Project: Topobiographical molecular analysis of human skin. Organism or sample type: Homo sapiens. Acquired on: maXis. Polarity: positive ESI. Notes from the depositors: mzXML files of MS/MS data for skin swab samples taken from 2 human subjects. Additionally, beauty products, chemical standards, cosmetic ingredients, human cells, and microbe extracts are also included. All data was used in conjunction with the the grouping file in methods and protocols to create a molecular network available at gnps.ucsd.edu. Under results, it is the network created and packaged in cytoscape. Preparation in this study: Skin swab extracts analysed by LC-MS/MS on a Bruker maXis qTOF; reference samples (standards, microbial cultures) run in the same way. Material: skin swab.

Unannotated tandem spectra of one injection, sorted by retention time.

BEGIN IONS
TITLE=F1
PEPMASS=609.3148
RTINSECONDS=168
609.309 100
607.236 3
606.367 3
589.330 4
555.944 2
521.233 2
369.181 3
367.155 2
365.132 10
359.157 2
335.111 3
327.179 2
307.156 2
303.050 3
294.057 2
267.178 4
267.154 6
265.140 4
205.044 2
133.086 2
132.100 3
123.041 5
END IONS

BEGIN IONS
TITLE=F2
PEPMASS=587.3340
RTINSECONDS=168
587.326 100
544.290 4
543.300 7
500.273 4
499.270 6
437.233 5
393.209 5
349.186 14
305.158 11
303.142 4
288.148 5
275.149 4
261.131 14
239.149 6
197.080 6
195.123 4
177.112 13
173.076 4
155.067 8
133.085 34
131.069 5
111.045 6
END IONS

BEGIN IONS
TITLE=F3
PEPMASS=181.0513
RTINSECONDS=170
181.047 100
171.065 8
168.071 4
163.947 6
161.096 6
161.010 4
154.088 4
154.056 5
153.054 20
149.048 4
142.028 4
138.030 9
136.016 4
133.032 4
123.041 3
123.006 8
121.099 4
111.037 4
108.016 8
105.069 4
97.067 4
95.010 11
END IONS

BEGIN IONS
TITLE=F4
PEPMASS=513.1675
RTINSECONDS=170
511.106 6
401.707 5
345.099 7
343.098 51
325.090 22
303.133 5
283.156 12
239.044 5
186.011 5
182.074 5
182.051 11
181.171 5
181.049 100
172.064 5
171.067 11
166.023 5
155.033 5
153.052 10
137.058 25
127.043 4
110.033 5
107.047 5
END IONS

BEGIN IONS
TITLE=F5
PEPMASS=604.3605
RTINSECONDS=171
604.354 87
590.334 6
589.330 11
588.332 29
587.327 100
585.845 7
547.341 7
499.274 9
481.266 6
438.242 5
419.232 8
365.142 12
349.191 6
307.154 9
305.163 10
261.130 10
249.111 9
239.147 7
212.061 6
195.123 8
133.085 11
129.054 6
END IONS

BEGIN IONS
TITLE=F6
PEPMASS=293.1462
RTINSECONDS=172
291.116 37
290.684 36
285.159 100
274.144 33
263.119 29
251.088 32
248.079 29
232.126 54
225.032 29
207.063 45
206.081 28
205.089 28
199.134 32
186.058 31
177.084 37
167.090 35
153.087 31
152.059 38
145.017 28
139.053 28
133.085 38
95.049 32
END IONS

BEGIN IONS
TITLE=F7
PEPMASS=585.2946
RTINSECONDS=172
585.289 100
583.283 8
582.813 9
582.280 8
556.188 8
528.571 9
500.149 9
407.182 8
323.142 12
305.134 9
298.169 8
291.115 9
289.107 9
251.094 15
249.111 14
239.094 8
189.042 9
167.039 9
163.006 9
136.076 10
129.099 7
127.038 9
END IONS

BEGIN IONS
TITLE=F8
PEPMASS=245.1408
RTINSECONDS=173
243.075 17
227.128 18
211.134 37
208.138 13
191.106 12
189.112 45
171.102 89
170.062 12
167.110 13
155.024 13
147.115 13
144.111 12
142.123 13
126.098 13
125.096 100
114.093 13
109.062 12
108.084 13
105.069 14
101.058 11
97.105 14
95.085 12
END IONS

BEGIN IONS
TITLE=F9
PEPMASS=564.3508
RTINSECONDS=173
564.359 100
562.304 5
549.334 14
548.327 18
547.333 91
503.299 16
465.687 5
459.279 7
365.143 8
338.104 6
331.150 5
327.200 7
323.150 6
309.191 7
307.147 10
265.102 5
240.127 6
227.063 8
177.110 19
143.106 5
133.085 17
125.092 5
END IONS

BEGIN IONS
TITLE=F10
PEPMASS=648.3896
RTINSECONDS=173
634.358 5
633.359 13
632.356 36
631.352 100
587.317 4
437.241 5
393.210 6
305.155 5
261.134 13
181.047 4
177.113 5
133.085 8
125.061 4
END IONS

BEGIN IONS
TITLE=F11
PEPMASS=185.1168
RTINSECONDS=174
183.100 100
183.046 49
167.106 54
165.085 59
163.060 51
160.070 59
153.090 49
149.095 51
145.931 54
139.109 54
137.093 62
133.055 54
127.068 46
125.091 49
123.076 51
123.041 54
119.083 54
115.999 62
115.055 64
115.012 54
95.085 54
93.072 62
END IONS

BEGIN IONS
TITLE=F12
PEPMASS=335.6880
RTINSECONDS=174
328.177 11
327.675 48
327.169 100
325.194 17
321.119 9
316.678 16
316.180 37
305.155 10
303.134 8
296.153 8
278.093 7
274.137 10
269.118 8
252.128 21
241.134 9
233.070 9
230.110 24
186.082 9
177.111 9
175.097 10
137.019 11
99.043 9
END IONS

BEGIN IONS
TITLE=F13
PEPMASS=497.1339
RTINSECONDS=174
495.180 10
477.238 5
344.108 6
343.099 29
326.095 6
325.089 22
304.110 4
297.145 4
267.152 8
199.061 14
182.049 12
181.048 100
171.066 6
167.072 4
153.054 8
140.045 6
138.031 5
END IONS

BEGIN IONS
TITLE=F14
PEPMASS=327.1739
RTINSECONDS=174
327.172 24
325.201 16
316.679 13
316.177 21
305.157 16
293.172 10
286.279 16
285.277 100
274.138 14
268.272 13
267.269 29
262.130 10
241.137 9
219.123 12
217.106 11
208.099 16
186.087 10
185.117 13
164.132 15
163.130 47
153.090 13
133.086 18
END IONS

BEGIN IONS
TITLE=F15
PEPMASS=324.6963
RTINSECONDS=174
317.181 16
316.682 17
316.178 91
305.160 12
286.280 20
285.279 100
267.268 26
249.261 17
243.118 14
241.137 29
230.115 27
219.121 19
208.099 12
197.105 17
188.105 20
185.116 19
181.047 19
164.135 16
164.077 12
163.132 66
133.084 19
107.069 16
END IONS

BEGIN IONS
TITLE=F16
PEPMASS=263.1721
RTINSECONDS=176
261.132 29
244.156 7
243.121 13
235.060 15
227.163 13
225.146 6
219.088 14
209.158 8
201.080 14
200.145 6
189.092 9
183.108 14
182.104 100
175.062 8
163.029 9
157.098 6
154.079 12
145.014 8
135.078 10
125.934 7
119.056 7
113.028 6
END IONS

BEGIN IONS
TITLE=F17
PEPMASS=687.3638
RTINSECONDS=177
675.379 100
636.369 31
628.789 19
390.219 19
363.180 17
351.177 17
346.162 19
345.168 33
328.155 24
327.156 99
325.208 16
305.161 25
295.140 20
261.130 48
211.132 17
181.085 17
175.071 24
163.076 19
138.057 18
137.059 48
135.081 15
133.067 20
END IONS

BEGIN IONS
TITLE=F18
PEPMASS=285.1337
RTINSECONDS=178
285.130 100
283.119 7
270.085 3
265.144 5
247.137 3
241.195 3
229.086 3
228.112 4
223.113 3
213.191 3
194.053 3
183.095 3
163.131 3
155.032 3
147.081 3
143.104 3
139.110 3
112.047 3
111.116 4
111.079 6
103.073 3
101.089 3
END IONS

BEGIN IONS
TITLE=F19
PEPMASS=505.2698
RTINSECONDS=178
415.237 5
373.215 18
321.764 5
279.072 8
267.153 7
227.161 8
212.174 27
211.169 100
193.158 34
151.114 6
149.131 10
144.026 5
137.096 9
136.117 5
135.114 11
133.103 13
123.114 7
123.079 10
119.084 9
119.047 5
110.103 5
109.101 7
END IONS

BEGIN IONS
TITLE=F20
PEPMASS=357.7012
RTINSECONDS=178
350.185 10
349.687 65
349.184 100
347.159 6
346.706 14
338.695 9
338.192 43
331.169 12
305.158 9
296.150 8
285.163 7
274.140 9
261.132 7
260.112 11
252.124 12
241.134 7
208.101 7
186.086 9
163.074 8
133.086 10
105.033 7
99.042 14
END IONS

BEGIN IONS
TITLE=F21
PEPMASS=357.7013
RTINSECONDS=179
350.190 8
349.682 32
349.184 100
347.207 9
347.174 6
346.706 13
339.193 12
338.694 25
338.194 53
327.089 6
305.160 8
286.117 8
274.142 8
263.150 9
261.127 6
252.127 7
230.109 6
208.100 11
163.073 10
161.062 7
155.068 6
133.084 11
END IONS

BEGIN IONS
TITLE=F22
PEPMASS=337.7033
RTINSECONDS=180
330.188 12
329.687 33
329.186 100
327.209 5
326.706 7
319.197 4
318.696 12
318.195 20
254.141 8
232.128 10
221.138 6
210.115 9
188.101 8
177.110 8
166.089 9
133.085 20
END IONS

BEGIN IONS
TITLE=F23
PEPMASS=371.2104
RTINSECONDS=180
369.223 26
348.163 23
340.679 8
337.168 13
277.095 12
209.154 35
206.059 8
192.144 14
191.141 83
190.079 8
185.112 9
150.134 14
149.131 13
138.099 7
137.093 47
134.103 11
133.099 100
121.097 8
117.066 11
108.089 7
107.085 22
105.069 15
END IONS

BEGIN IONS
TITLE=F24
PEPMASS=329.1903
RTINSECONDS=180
329.187 72
326.707 19
318.699 44
318.195 100
312.126 15
311.127 47
309.187 22
307.170 28
286.280 19
254.141 19
237.091 16
232.127 26
221.136 39
211.073 16
210.113 22
199.123 36
188.102 60
177.112 31
166.088 61
149.057 26
144.076 49
133.084 55
END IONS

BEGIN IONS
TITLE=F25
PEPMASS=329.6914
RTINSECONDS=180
327.149 18
319.197 28
318.697 33
311.128 69
295.196 16
286.280 16
276.156 24
254.142 28
238.093 16
237.090 31
232.130 60
221.138 26
219.078 16
210.116 50
204.097 16
188.103 71
177.109 31
166.089 100
149.055 46
144.076 45
134.088 31
133.084 56
END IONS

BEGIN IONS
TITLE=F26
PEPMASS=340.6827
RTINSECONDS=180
340.679 100
339.174 23
339.095 7
338.190 16
338.164 17
338.112 7
329.687 61
329.185 28
257.092 6
239.161 6
233.130 7
219.124 6
217.105 8
210.109 7
199.095 7
191.032 10
174.065 6
163.074 36
146.037 6
144.076 16
133.090 14
123.044 6
END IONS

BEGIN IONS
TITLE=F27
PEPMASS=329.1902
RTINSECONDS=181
327.180 15
318.697 28
318.195 35
313.203 15
312.127 37
311.126 100
293.117 30
291.109 16
286.283 16
281.118 15
275.105 17
268.272 25
241.084 16
237.087 27
211.074 18
210.118 21
177.110 24
166.090 18
149.059 17
144.074 21
133.084 21
105.034 16
END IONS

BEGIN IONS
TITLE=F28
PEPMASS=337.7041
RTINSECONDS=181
329.820 14
329.688 43
329.186 100
320.161 14
318.698 43
318.196 48
315.158 13
277.181 16
269.053 15
268.085 15
233.070 17
221.133 17
219.128 14
218.099 14
210.114 36
195.095 13
189.045 24
169.081 21
158.074 13
155.101 13
133.083 25
124.080 15
END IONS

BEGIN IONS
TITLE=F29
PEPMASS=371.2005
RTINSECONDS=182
371.196 88
369.216 12
368.718 21
361.210 17
360.707 43
360.207 100
349.181 11
318.163 7
316.177 7
307.173 7
305.155 7
285.161 10
274.138 14
263.146 14
252.126 12
241.134 17
230.111 15
219.121 18
209.152 7
177.110 23
155.068 6
133.085 33
END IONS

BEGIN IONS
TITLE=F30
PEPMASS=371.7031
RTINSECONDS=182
371.698 80
369.719 18
369.218 39
361.205 55
360.706 100
360.204 78
347.166 17
327.672 16
318.163 16
296.152 16
274.136 35
263.145 17
252.122 34
241.133 22
230.110 42
219.121 16
209.153 30
208.097 18
193.083 18
177.112 29
133.084 54
111.043 16
END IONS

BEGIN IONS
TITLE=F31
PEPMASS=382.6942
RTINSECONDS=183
381.180 13
380.705 11
380.208 14
380.180 13
375.193 16
372.700 12
372.201 38
371.697 100
371.195 84
360.704 9
349.195 12
347.165 12
319.095 11
310.084 13
306.101 9
296.152 10
262.174 9
249.140 9
248.138 14
219.020 7
208.096 13
125.058 9
END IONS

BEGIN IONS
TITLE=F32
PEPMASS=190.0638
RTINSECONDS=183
176.048 68
175.039 40
171.097 32
165.990 62
165.069 60
160.056 50
159.043 50
147.043 52
137.038 52
132.055 55
129.045 75
125.094 100
120.049 52
119.108 55
102.044 52
101.098 48
101.038 78
99.078 50
97.101 60
80.013 48
END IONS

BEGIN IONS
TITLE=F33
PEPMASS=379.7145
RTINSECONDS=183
379.710 10
377.226 4
372.199 10
371.697 39
371.196 100
369.218 13
368.719 22
361.212 6
360.708 18
360.205 26
349.182 6
287.145 5
274.141 8
263.145 4
252.125 6
249.141 15
248.138 79
241.131 5
189.112 8
171.101 13
133.084 10
125.094 5
END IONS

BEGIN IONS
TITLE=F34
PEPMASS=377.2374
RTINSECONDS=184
371.697 18
371.196 52
369.721 8
369.217 22
368.718 42
360.704 25
360.204 40
305.166 11
248.137 100
221.117 11
193.087 7
190.117 12
189.111 76
179.068 9
172.104 14
171.100 46
161.060 7
155.069 7
125.095 30
125.063 9
123.078 7
111.043 11
END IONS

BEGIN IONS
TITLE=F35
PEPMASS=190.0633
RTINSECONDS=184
190.062 14
172.105 5
171.100 50
153.089 9
143.104 8
135.079 5
126.099 12
125.095 100
111.078 5
107.084 25
101.034 6
98.104 7
97.100 23
END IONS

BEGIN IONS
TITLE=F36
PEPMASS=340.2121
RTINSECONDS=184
340.209 93
338.193 7
327.197 5
318.693 5
318.195 13
309.189 13
265.163 17
243.151 23
221.136 54
200.128 7
199.124 63
178.115 5
177.111 72
168.107 8
164.105 6
163.072 14
155.098 48
146.093 18
134.087 7
133.085 100
124.080 14
102.065 10
END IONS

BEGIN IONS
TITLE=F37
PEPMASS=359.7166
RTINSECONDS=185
352.203 9
351.701 35
351.199 100
349.223 12
348.721 15
343.156 5
341.208 6
340.709 23
340.208 40
276.155 9
254.142 11
251.084 5
243.148 8
233.068 5
232.128 11
221.136 9
210.115 8
188.102 14
177.110 13
166.086 5
163.075 13
133.085 12
END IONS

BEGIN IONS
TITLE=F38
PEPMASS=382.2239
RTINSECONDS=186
371.220 9
360.201 19
338.188 10
327.200 10
307.175 26
285.161 39
263.148 52
261.136 15
243.121 13
241.135 79
239.145 11
221.138 18
219.122 39
197.108 25
195.119 12
178.112 10
177.112 41
133.085 100
129.053 10
111.043 18
100.049 10
99.044 20
END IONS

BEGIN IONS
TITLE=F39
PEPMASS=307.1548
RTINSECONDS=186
305.130 100
289.039 45
269.147 45
269.102 47
255.095 43
249.154 47
249.043 41
243.026 43
241.126 57
237.114 55
215.088 55
205.081 41
199.128 47
182.060 43
171.082 41
167.056 41
147.040 49
135.995 39
133.027 43
121.099 39
109.101 41
107.084 43
END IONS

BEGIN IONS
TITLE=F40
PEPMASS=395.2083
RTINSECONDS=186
393.199 54
391.194 68
382.217 55
375.199 43
349.183 81
347.165 47
331.175 56
307.180 32
305.158 76
303.143 59
287.144 31
285.160 34
261.130 82
230.111 48
221.104 37
219.122 31
208.099 36
187.094 38
167.068 34
133.085 100
111.041 46
99.044 48
END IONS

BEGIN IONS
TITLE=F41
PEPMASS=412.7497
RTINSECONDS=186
411.233 56
411.180 72
410.220 58
410.173 53
404.232 100
403.185 35
401.192 56
395.195 36
376.262 43
293.682 36
265.145 40
264.154 62
261.074 46
241.137 33
234.166 35
225.026 36
197.116 33
175.087 33
173.098 33
155.072 62
133.086 56
103.055 33
END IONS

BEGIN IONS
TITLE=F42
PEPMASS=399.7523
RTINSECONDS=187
394.215 7
393.712 35
393.210 100
391.736 8
391.234 29
391.194 8
390.732 44
383.220 7
382.719 22
382.218 45
318.164 5
305.159 5
296.156 4
274.140 8
252.123 6
230.114 5
208.100 4
177.111 7
133.085 10
111.045 6
99.043 5
END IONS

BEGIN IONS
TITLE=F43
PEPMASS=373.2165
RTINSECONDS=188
373.212 81
371.232 24
370.734 26
363.224 21
362.723 55
362.221 100
351.197 8
276.153 7
265.164 12
254.140 22
243.149 14
232.128 15
221.138 28
211.167 21
210.114 21
199.123 16
188.101 22
177.111 37
166.089 19
155.096 14
144.074 11
133.085 45
END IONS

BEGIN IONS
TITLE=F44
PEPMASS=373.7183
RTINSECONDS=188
373.714 81
371.231 29
370.736 14
363.222 34
362.723 100
362.220 51
351.198 16
276.157 29
254.141 46
243.152 16
232.128 60
221.135 53
211.166 50
210.115 90
199.123 20
188.102 64
178.113 12
177.111 93
166.090 47
155.096 15
144.077 39
133.085 81
END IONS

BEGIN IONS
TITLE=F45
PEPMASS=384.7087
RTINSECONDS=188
384.706 100
383.202 12
383.123 7
382.722 16
382.226 26
382.200 11
381.726 15
381.694 7
374.716 16
374.215 40
373.714 79
373.211 55
369.188 6
263.148 7
254.140 12
233.136 6
232.131 17
188.102 16
177.110 9
166.088 14
144.072 8
133.085 16
END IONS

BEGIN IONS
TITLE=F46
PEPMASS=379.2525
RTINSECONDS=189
379.247 8
374.210 4
373.713 34
373.212 100
371.736 5
371.234 30
370.735 62
363.225 6
362.724 22
362.220 63
276.155 7
265.162 6
254.141 8
243.151 6
232.126 12
221.135 5
210.113 8
188.104 4
177.112 11
166.088 7
133.085 20
102.067 4
END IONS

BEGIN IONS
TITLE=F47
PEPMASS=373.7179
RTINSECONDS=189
373.713 77
371.233 25
370.731 27
363.224 49
362.723 100
362.220 46
357.134 35
329.688 27
268.186 27
254.139 44
243.151 27
240.079 25
232.130 74
221.137 52
210.116 76
199.124 24
188.102 42
177.110 55
166.089 54
155.097 26
144.075 38
133.086 74
END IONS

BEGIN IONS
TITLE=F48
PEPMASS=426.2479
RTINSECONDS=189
424.733 13
424.237 24
423.734 42
423.216 12
416.728 6
416.227 31
415.724 63
415.223 100
393.205 7
391.190 9
376.201 5
349.183 5
347.166 6
296.149 6
285.160 5
265.137 5
261.133 5
252.125 7
241.132 5
230.113 6
177.109 6
133.084 12
END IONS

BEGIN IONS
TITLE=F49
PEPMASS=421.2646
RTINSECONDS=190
416.225 7
415.725 31
415.222 100
413.749 9
413.247 31
412.745 77
405.235 5
404.733 16
404.231 40
274.139 8
252.126 5
177.111 6
133.085 9
END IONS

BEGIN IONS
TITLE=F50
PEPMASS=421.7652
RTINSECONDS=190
421.760 10
416.226 12
415.726 52
415.223 100
413.749 8
413.245 24
412.745 60
405.232 5
404.734 19
404.232 38
393.206 6
391.193 4
331.168 5
318.166 5
305.154 5
296.153 4
274.139 5
177.111 4
133.084 7
111.042 4
99.043 6
END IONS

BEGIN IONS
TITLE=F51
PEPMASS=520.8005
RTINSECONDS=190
520.796 85
518.815 13
518.313 18
513.285 23
512.780 68
512.281 100
510.805 30
510.304 25
509.804 42
501.799 13
501.288 19
490.764 11
490.267 14
465.198 10
437.232 16
393.207 18
331.172 12
327.199 12
239.151 12
177.116 13
133.084 18
113.058 13
END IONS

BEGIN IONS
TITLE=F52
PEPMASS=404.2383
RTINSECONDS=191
404.233 22
396.228 11
395.727 36
395.225 100
393.749 5
393.247 7
393.210 5
392.747 11
384.735 9
384.233 10
285.162 4
276.156 7
263.147 10
254.142 6
241.134 7
232.129 6
221.137 7
219.117 6
210.115 8
188.101 4
177.111 14
133.085 17
END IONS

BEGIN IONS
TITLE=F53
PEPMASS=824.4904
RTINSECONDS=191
824.483 100
808.465 10
807.452 23
807.286 5
804.887 6
723.443 5
686.234 5
459.180 7
423.182 5
353.184 5
284.183 5
273.158 6
257.163 10
234.066 5
233.184 5
202.105 5
173.085 5
151.074 5
127.036 5
125.063 5
111.044 9
105.071 5
END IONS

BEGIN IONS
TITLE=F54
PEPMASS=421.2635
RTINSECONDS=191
419.227 11
416.223 15
415.723 40
415.222 100
413.747 10
413.245 42
412.743 75
405.237 10
404.733 42
404.232 37
393.215 8
391.194 9
378.062 9
359.719 20
331.172 8
325.254 8
306.131 9
285.162 9
211.086 10
133.085 10
122.068 10
99.043 13
END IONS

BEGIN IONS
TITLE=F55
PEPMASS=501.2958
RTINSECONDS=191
499.272 7
499.192 100
498.772 7
494.796 5
491.282 4
490.277 6
448.751 4
429.710 4
395.132 4
375.210 5
371.224 5
316.179 6
312.130 4
295.179 4
291.119 5
283.165 6
270.081 4
229.047 4
221.130 4
177.110 7
133.084 9
130.084 4
END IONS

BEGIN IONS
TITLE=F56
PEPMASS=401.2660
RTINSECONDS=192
396.226 7
395.725 34
395.225 100
393.751 10
393.247 36
392.747 73
390.729 5
384.735 17
384.234 48
373.212 5
298.169 5
263.149 6
254.140 8
243.151 6
232.128 10
210.115 8
199.123 5
188.102 6
177.113 12
166.089 6
155.093 4
133.085 15
END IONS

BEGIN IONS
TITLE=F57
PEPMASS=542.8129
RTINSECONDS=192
540.836 44
540.331 71
535.807 17
535.295 42
534.795 92
534.293 95
532.811 36
532.316 94
531.818 100
524.306 14
523.803 41
523.306 45
522.277 18
501.286 19
393.209 14
327.192 14
313.170 14
261.126 20
195.125 18
177.114 21
133.084 36
111.038 15
END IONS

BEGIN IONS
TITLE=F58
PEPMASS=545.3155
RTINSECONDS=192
543.809 38
543.757 12
543.309 70
542.803 61
542.276 32
535.792 10
535.303 20
534.797 93
534.292 100
523.814 11
512.280 12
481.264 11
479.267 14
437.235 16
335.182 17
331.179 12
287.145 15
261.130 13
217.106 17
177.109 11
133.085 17
111.043 11
END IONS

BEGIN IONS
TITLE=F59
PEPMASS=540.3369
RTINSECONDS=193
536.292 9
535.295 20
534.793 28
534.296 100
532.817 9
532.318 41
531.818 51
523.808 12
523.301 16
520.766 9
510.006 8
481.252 7
479.235 9
437.236 16
393.214 16
349.180 18
261.129 11
199.095 12
181.046 11
177.110 7
133.085 10
111.046 9
END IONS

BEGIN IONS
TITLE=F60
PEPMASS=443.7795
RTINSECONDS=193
438.238 11
437.737 36
437.236 100
436.262 6
435.761 9
435.260 29
434.758 69
426.747 8
426.245 23
393.205 5
349.183 5
318.168 4
296.152 5
285.162 4
133.085 11
111.043 5
END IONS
